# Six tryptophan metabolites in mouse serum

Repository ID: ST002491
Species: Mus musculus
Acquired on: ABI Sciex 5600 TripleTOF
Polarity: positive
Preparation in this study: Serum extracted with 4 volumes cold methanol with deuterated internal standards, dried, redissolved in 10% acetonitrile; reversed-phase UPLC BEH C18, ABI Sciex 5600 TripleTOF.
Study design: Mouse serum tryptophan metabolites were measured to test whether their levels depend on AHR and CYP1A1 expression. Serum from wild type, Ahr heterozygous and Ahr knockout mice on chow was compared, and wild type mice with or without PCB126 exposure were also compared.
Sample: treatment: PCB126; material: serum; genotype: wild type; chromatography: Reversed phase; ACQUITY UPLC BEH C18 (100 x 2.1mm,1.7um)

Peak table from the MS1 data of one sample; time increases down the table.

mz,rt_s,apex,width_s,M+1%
327.1430,321,5.8e2,10,-
84.9595,321,3.9e2,145,-
302.1657,321,3.0e2,40,-
597.3826,321,3.0e2,19,-
412.2888,321,2.7e2,12,-
231.1595,321,2.4e2,29,-
468.3217,321,2.3e2,21,-
281.1032,321,2.2e2,12,-
392.2837,321,2.2e2,21,-
69.0118,321,2.1e2,57,-
153.0530,321,2.1e2,62,-
149.0232,321,2.0e2,86,-
600.4349,321,1.5e2,57,-
431.2273,321,1.4e2,19,-
255.0877,323,1.8e3,12,-
144.1015,323,9.9e2,17,-
171.1124,323,6.9e2,10,-
269.1014,323,3.0e2,19,-
245.1363,326,1.1e3,14,-
207.0630,326,6.1e2,17,-
215.0888,326,1.7e2,24,-
344.1746,326,1.6e2,12,-
232.1538,328,1.3e3,7,-
411.1627,328,1.3e3,14,-
95.0855,328,6.9e2,7,-
241.1407,328,1.5e2,29,-
327.1788,330,3.5e2,114,-
297.1437,330,2.7e2,14,-
490.3066,330,2.5e2,29,-
345.1900,330,2.1e2,40,-
299.1089,330,1.9e2,36,-
313.9071,330,1.8e2,14,-
561.3577,330,1.7e2,21,-
53.8445,330,1.6e2,105,-
193.9263,330,1.6e2,26,-
161.0961,330,1.5e2,57,-
285.0936,330,1.5e2,19,-
451.2894,330,9.2e1,19,-
485.2719,333,2.5e2,14,-
663.4273,333,1.7e2,33,-
